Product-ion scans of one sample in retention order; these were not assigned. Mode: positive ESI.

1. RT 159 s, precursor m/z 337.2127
m/z, Int.
59.0635, 999
279.0970, 49
337.2132, 599

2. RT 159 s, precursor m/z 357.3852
m/z, Int.
59.0634, 85
88.1134, 999
127.0872, 46
130.0906, 35
135.1221, 65
256.9717, 33
270.2783, 282
298.2710, 68
298.3042, 133
338.9678, 38
339.3551, 94
339.3858, 400
340.3160, 264
340.3548, 293
341.1009, 57

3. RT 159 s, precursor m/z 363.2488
m/z, Int.
57.0741, 61
59.0659, 143
59.0722, 150
84.0832, 123
138.9564, 63
139.0430, 158
147.0728, 65
149.0218, 410
175.1125, 142
247.1438, 84
251.0502, 999
251.2009, 85
303.1382, 327
322.2101, 145
328.2572, 146
328.2658, 97
346.2804, 200
363.2473, 383

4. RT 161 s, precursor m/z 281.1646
m/z, Int.
121.0276, 32
122.0325, 38
123.0327, 40
149.0227, 531
150.0265, 894
151.0281, 999
205.0847, 41
206.0896, 72
207.0914, 155
281.1634, 238

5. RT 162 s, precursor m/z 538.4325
m/z, Int.
104.1074, 48
177.0659, 39
184.0721, 474
363.3209, 32
395.3063, 52
397.3253, 94
478.2050, 55
480.2300, 72
480.2642, 65
502.4622, 999
520.3654, 67
520.3897, 65

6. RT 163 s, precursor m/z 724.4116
m/z, Int.
88.1122, 100
175.0925, 5
635.3419, 10
662.2845, 14
663.2729, 14
664.2675, 10
664.4584, 27
688.2177, 32
715.9413, 53
715.9723, 52
724.4127, 999

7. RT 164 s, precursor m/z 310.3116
m/z, Int.
83.0855, 27
101.0611, 52
127.0902, 24
149.0250, 41
163.0426, 16
209.1223, 19
237.1031, 26
250.1797, 91
252.1720, 27
265.1856, 21
268.1721, 21
275.1897, 50
279.1692, 21
280.2958, 21
292.3174, 29
293.1869, 236
293.2141, 18
310.3104, 999

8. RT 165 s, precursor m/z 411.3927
m/z, Int.
59.0635, 323
132.1250, 11
132.1352, 35
163.1057, 13
191.1783, 18
282.3145, 17
309.2087, 35
310.1841, 35
310.2088, 86
329.2401, 24
351.2184, 49
353.2412, 12
367.2162, 13
370.1852, 19
370.2748, 19
376.2809, 25
393.3438, 32
411.3969, 999

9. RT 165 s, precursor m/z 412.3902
m/z, Int.
59.0625, 256
88.1128, 58
100.1147, 22
256.2651, 24
311.2970, 22
353.2743, 33
354.3307, 36
371.2094, 41
377.2939, 31
377.3425, 68
395.2173, 40
395.2566, 35
395.2883, 35
395.3181, 25
395.3410, 21
395.3531, 93
395.3791, 39
412.3913, 999

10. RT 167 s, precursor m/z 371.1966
m/z, Int.
59.0635, 325
88.1176, 50
129.0540, 114
206.2054, 33
259.1871, 37
326.9367, 42
353.3353, 109
353.3556, 131
354.3427, 999

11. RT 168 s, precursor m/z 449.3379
m/z, Int.
59.0628, 323
59.0883, 14
74.0959, 16
171.1472, 12
449.3426, 999

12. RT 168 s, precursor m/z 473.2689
m/z, Int.
59.0628, 156
88.1136, 48
102.1267, 7
195.1287, 38
321.2248, 12
413.2697, 42
473.2627, 999

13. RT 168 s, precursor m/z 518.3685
m/z, Int.
153.0869, 39
159.0646, 466
245.1483, 65
265.2490, 51
354.0569, 59
381.2973, 851
441.3145, 322
458.2363, 67
501.3381, 244
518.3655, 999

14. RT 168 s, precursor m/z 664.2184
m/z, Int.
184.0748, 104
338.3168, 8
344.2946, 16
344.3116, 8
495.2647, 56
496.2851, 9
523.3830, 19
523.3982, 119
523.4193, 82
551.3310, 15
552.2504, 50
552.3781, 30
608.4051, 115
647.4609, 21
664.2195, 999

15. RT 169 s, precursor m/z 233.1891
m/z, Int.
107.0495, 452
121.0675, 34
135.0803, 525
163.1130, 580
198.1084, 64
233.1928, 999

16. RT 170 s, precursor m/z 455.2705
m/z, Int.
59.0647, 49
301.1392, 68
321.2101, 921
377.2394, 41
395.2532, 107
414.2754, 235
437.3369, 31
455.2715, 999

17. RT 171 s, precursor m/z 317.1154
m/z, Int.
59.0640, 11
83.0875, 23
85.1018, 6
88.1116, 9
98.9778, 17
121.0281, 47
149.0599, 169
149.1006, 15
159.0826, 16
171.1191, 8
177.0991, 17
191.1066, 13
201.1390, 13
256.9644, 81
282.2507, 27
282.2590, 16
317.1153, 999

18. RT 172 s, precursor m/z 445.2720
m/z, Int.
59.0621, 112
209.0828, 10
220.9722, 32
358.2809, 14
445.2684, 999

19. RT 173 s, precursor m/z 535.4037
m/z, Int.
89.0585, 111
127.0969, 25
133.0876, 65
146.0955, 27
177.1160, 80
221.1474, 22
256.2984, 681
257.3015, 624
394.3323, 87
394.3491, 60
517.3742, 34
526.8873, 312
527.3712, 121
535.4089, 999

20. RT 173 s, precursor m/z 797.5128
m/z, Int.
247.2071, 34
291.2231, 24
466.3155, 43
779.4938, 46
788.9969, 718
789.4758, 37
789.5012, 30
797.5116, 999

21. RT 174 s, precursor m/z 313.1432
m/z, Int.
91.0544, 847
149.0225, 999
205.0861, 310
239.0684, 55
296.2085, 32
313.1466, 601

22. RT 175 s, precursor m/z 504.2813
m/z, Int.
59.0644, 13
140.1431, 18
161.9656, 23
256.2985, 14
364.8563, 82
365.3474, 17
443.2221, 330
461.2387, 52
461.2674, 16
469.3433, 23
477.4224, 13
504.2819, 999

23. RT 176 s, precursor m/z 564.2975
m/z, Int.
161.9610, 39
443.2254, 598
461.2337, 79
504.2776, 999
526.2503, 37
547.3365, 46
564.3023, 500

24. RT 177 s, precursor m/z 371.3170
m/z, Int.
59.0625, 999
88.1130, 131
101.0301, 60
101.0628, 63
102.1276, 46
111.0454, 79
129.0535, 182
147.0590, 73
250.9672, 95
266.9997, 250
268.2760, 74
268.9711, 123
311.0464, 88
339.0352, 55
353.3663, 113
354.1367, 42
354.3484, 656
355.0696, 326

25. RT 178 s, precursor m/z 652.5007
m/z, Int.
81.0693, 19
205.0861, 18
256.3018, 133
279.1634, 28
309.2793, 434
353.3019, 14
441.3839, 19
449.2547, 16
511.4242, 21
590.2439, 37
592.2277, 18
592.3125, 27
635.3719, 31
635.3951, 14
635.4633, 87
652.4984, 999

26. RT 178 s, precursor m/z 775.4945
m/z, Int.
133.0824, 19
247.2073, 55
291.2457, 29
497.3078, 18
568.8620, 26
583.2847, 20
695.4066, 21
703.9062, 62
713.1534, 43
715.3008, 87
715.3715, 22
766.9811, 579
767.0193, 127
767.0320, 22
767.4771, 159
775.4923, 999

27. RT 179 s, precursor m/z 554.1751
m/z, Int.
73.0490, 31
207.0326, 92
223.0644, 262
266.9995, 185
281.0523, 244
297.0811, 61
341.0155, 38
355.0701, 675
371.1019, 999
445.1256, 51
519.1506, 50
537.1480, 69
554.1779, 261

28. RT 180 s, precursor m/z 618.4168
m/z, Int.
155.1099, 35
229.1378, 69
229.1542, 45
256.3009, 230
257.3065, 57
308.2858, 18
339.2804, 116
339.2928, 19
339.3009, 54
340.3567, 38
390.2717, 154
455.3286, 11
477.3898, 43
477.4084, 168
488.3884, 23
600.3979, 271
600.4409, 25
618.4221, 999

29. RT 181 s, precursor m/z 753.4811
m/z, Int.
165.0855, 38
256.2977, 50
257.3029, 30
291.2361, 96
408.9243, 30
673.2973, 29
681.8940, 78
744.9682, 832
753.4858, 999

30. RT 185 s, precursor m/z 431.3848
m/z, Int.
59.0594, 12
121.1085, 50
133.1090, 121
153.0790, 37
173.1286, 99
209.1802, 43
244.1846, 23
301.1458, 104
312.2936, 106
370.9347, 29
371.2229, 29
413.2944, 61
431.3848, 999

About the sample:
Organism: Mus musculus
Time: 16 weeks of age
Strain: C57BL/6
Material: dorsal root ganglia
Treatment: high-fat diet plus streptozotocin
Project: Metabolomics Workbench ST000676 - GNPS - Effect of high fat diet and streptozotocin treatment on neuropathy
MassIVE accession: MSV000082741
